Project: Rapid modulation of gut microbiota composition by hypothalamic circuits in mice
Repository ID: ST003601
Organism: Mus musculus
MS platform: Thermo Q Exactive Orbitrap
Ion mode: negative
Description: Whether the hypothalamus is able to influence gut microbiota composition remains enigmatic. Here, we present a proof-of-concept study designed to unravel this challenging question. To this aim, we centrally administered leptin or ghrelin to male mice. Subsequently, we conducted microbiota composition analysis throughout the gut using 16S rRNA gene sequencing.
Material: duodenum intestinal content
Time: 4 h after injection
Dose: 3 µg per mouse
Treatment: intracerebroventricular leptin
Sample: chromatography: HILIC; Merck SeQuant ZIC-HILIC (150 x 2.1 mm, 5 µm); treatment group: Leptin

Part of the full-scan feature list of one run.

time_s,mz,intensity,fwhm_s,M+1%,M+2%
441,302.007,8.6e4,16,-,-
441,300.009,7.9e4,13,-,-
441,91.023,4.8e4,23,-,-
441,90.986,4.7e4,32,-,-
441,163.062,3.0e4,23,-,-
441,228.901,2.9e4,26,-,-
444,303.050,5.3e5,13,-,-
444,152.987,2.6e5,13,-,-
444,82.961,2.1e5,13,-,-
444,236.971,1.5e5,13,-,-
444,313.023,1.4e5,10,-,-
444,162.984,1.4e5,65,-,-
444,144.925,6.9e4,49,-,-
444,279.233,6.0e4,45,-,-
444,165.031,5.8e4,36,-,-
444,154.016,4.7e4,29,-,-
444,171.067,4.5e4,29,-,-
444,427.293,4.0e4,26,-,-
444,194.083,3.9e4,36,-,-
444,172.099,3.8e4,26,-,-
444,113.992,3.6e4,39,-,-
444,142.052,3.5e4,26,-,-
448,146.029,5.9e5,65,-,-
448,254.982,3.8e5,13,-,-
448,503.178,2.8e5,13,-,-
448,144.993,1.5e5,52,-,-
448,145.063,1.2e5,10,-,-
448,262.129,9.8e4,23,-,-
448,91.018,8.2e4,52,-,-
448,758.501,7.4e4,13,-,-
448,126.021,6.4e4,55,-,-
448,90.989,6.1e4,58,-,-
448,88.005,5.9e4,32,-,-
448,160.063,5.7e4,29,-,-
451,266.088,5.1e5,13,-,-
451,283.078,5.0e5,13,-,-
451,425.277,2.5e5,13,-,-
451,256.059,2.0e5,20,-,-
451,553.101,1.9e5,13,-,-
451,137.037,8.5e4,55,-,-
451,138.032,7.0e4,58,-,-
451,337.041,4.5e4,13,-,-
451,666.164,2.8e4,13,-,-
454,325.107,7.0e5,13,-,-
454,645.327,6.5e5,10,42,-
454,213.008,5.1e5,10,-,-
454,71.014,3.6e5,19,-,-
454,182.983,2.9e5,36,-,-
454,90.981,2.7e5,62,-,-
454,277.065,2.6e5,10,-,-
454,360.196,1.5e5,19,-,-
454,130.931,1.3e5,65,-,-
454,138.021,9.4e4,39,-,-
454,118.905,8.5e4,42,-,-
454,103.041,8.4e4,62,-,-
454,312.095,7.7e4,39,-,-
454,166.016,7.1e4,62,-,-
454,137.000,5.3e4,29,-,-
454,322.957,5.1e4,16,-,-
454,116.908,5.1e4,62,-,-
454,179.057,4.0e4,32,-,-
454,193.036,3.8e4,36,-,-
454,154.027,3.4e4,23,-,-
457,152.003,6.9e5,13,-,-
457,318.963,5.2e5,23,-,-
457,145.015,3.9e5,62,-,-
457,325.041,2.9e5,16,-,-
457,210.984,2.6e5,62,-,-
457,66.010,2.3e5,55,-,-
457,147.031,1.7e5,58,-,-
457,183.005,9.2e4,55,-,-
457,79.957,8.1e4,10,-,-
457,63.505,6.5e4,26,-,-
457,84.944,5.8e4,39,-,-
457,153.032,5.3e4,32,-,-
457,140.037,5.1e4,58,-,-
457,743.544,4.3e4,16,-,-
457,96.961,4.1e4,36,-,-
457,63.993,3.4e4,16,-,-
461,86.000,6.4e5,62,-,-
461,136.864,5.3e5,36,-,-
461,498.289,4.5e5,13,-,-
461,320.960,3.8e5,29,-,-
461,413.277,2.4e5,10,-,-
461,61.986,1.5e5,26,-,-
461,254.002,1.5e5,13,-,-
461,292.031,9.3e4,16,-,-
461,263.041,7.5e4,13,-,-
461,303.233,6.7e4,69,-,-
461,354.921,6.6e4,19,-,-
461,723.982,6.6e4,19,-,-
461,255.012,6.0e4,39,-,-
464,281.051,6.2e5,26,14,-
464,82.972,2.7e5,39,-,-
464,261.128,2.0e5,23,-,-
464,766.542,1.6e5,19,-,-
464,124.956,1.0e5,58,-,-
464,218.965,8.1e4,55,-,-
464,124.016,6.8e4,52,-,-
464,94.005,6.5e4,58,-,-
464,84.010,6.4e4,55,-,-
464,109.042,6.3e4,65,-,-
464,168.982,5.9e4,26,-,-
467,87.009,5.6e5,13,-,-
467,304.965,5.2e5,16,-,-
467,690.319,3.4e5,16,-,-
467,91.027,2.7e5,16,-,-
467,349.041,2.3e5,10,-,-
467,174.013,2.2e5,29,-,-
467,276.036,2.1e5,26,-,-
467,113.026,1.8e5,23,-,-
467,279.036,9.8e4,19,-,-
467,296.981,9.0e4,32,-,-
467,172.027,9.0e4,23,-,-
467,194.990,8.6e4,23,-,-
467,343.034,8.0e4,16,-,-
467,399.275,5.5e4,39,-,-
470,243.062,6.2e5,13,-,-
470,266.088,5.9e5,23,-,-
470,175.012,4.7e5,13,-,-
470,336.929,1.8e5,19,-,-
470,355.009,1.5e5,13,-,-
470,338.926,1.5e5,16,-,-
470,127.005,1.3e5,13,-,-
470,253.002,1.3e5,13,-,-
470,144.068,5.9e4,29,-,-
470,133.011,5.8e4,23,-,-
470,133.052,4.0e4,52,-,-
474,71.014,6.8e5,16,-,-
474,204.125,5.6e5,19,-,-
474,571.289,5.1e5,13,-,-
474,87.009,3.2e5,26,-,-
474,220.083,2.2e5,26,-,-
474,182.999,2.2e5,33,-,-
474,119.036,1.9e5,26,-,-
474,256.949,1.5e5,19,-,-
474,227.141,1.3e5,19,-,-
474,91.991,1.1e5,39,-,-
474,206.046,9.2e4,36,-,-
474,113.001,8.4e4,58,-,-
474,138.861,8.1e4,32,-,-
474,126.906,7.9e4,49,-,-
474,139.004,7.0e4,58,-,-
474,155.000,6.9e4,23,-,-
474,724.485,5.9e4,23,-,-
474,117.057,5.2e4,69,-,-
474,165.043,4.7e4,69,-,-
474,73.971,4.4e4,59,-,-
477,68.996,6.9e5,23,-,-
477,208.986,4.1e5,36,-,-
477,245.984,3.3e5,23,-,-
477,149.046,3.1e5,20,-,-
477,399.261,3.0e5,19,-,-
477,197.013,2.9e5,26,-,-
477,190.929,2.8e5,20,-,-
477,207.052,2.5e5,19,-,-
477,131.036,2.3e5,55,-,-
477,169.052,2.3e5,58,-,-
477,182.983,2.1e5,13,-,-
477,253.031,1.8e5,19,-,-
477,83.026,1.8e5,19,-,-
477,152.997,1.6e5,26,-,-
477,146.940,1.3e5,33,-,-
477,73.030,1.2e5,58,-,-
477,273.020,1.2e5,32,-,-
477,163.026,1.0e5,33,-,-
477,443.288,1.0e5,17,-,-
477,155.875,1.0e5,36,-,-
477,101.025,9.7e4,62,-,-
477,127.016,8.7e4,62,-,-
477,142.983,8.0e4,43,-,-
477,72.993,8.0e4,62,-,-
477,131.073,7.8e4,81,-,-
477,146.047,7.7e4,55,-,-
477,158.083,5.8e4,36,-,-
477,346.180,5.2e4,23,-,-
477,289.068,4.8e4,17,-,-
477,122.026,4.8e4,65,-,-
477,102.021,4.7e4,52,-,-
480,140.987,3.0e5,49,-,-
480,326.209,1.6e5,13,-,-
480,159.031,1.0e5,17,-,-
480,161.047,1.0e5,75,-,-
480,435.275,4.7e4,69,-,-
483,155.011,1.1e5,13,-,-
483,125.930,5.9e4,20,-,-
487,411.261,2.7e5,10,-,-
487,472.285,1.7e4,17,-,-
490,150.024,1.3e5,10,-,-
490,348.193,1.2e5,20,-,-
494,385.246,5.0e5,17,22,-
494,515.328,2.9e4,17,-,-
497,179.057,6.2e5,17,5,-
497,225.062,5.0e5,13,9,-
497,498.289,2.9e5,13,-,-
497,441.272,2.8e5,17,-,-
497,524.298,2.7e5,13,-,-
497,358.198,2.7e5,13,-,-
497,378.203,9.0e4,33,-,-
497,470.298,7.7e4,32,-,-
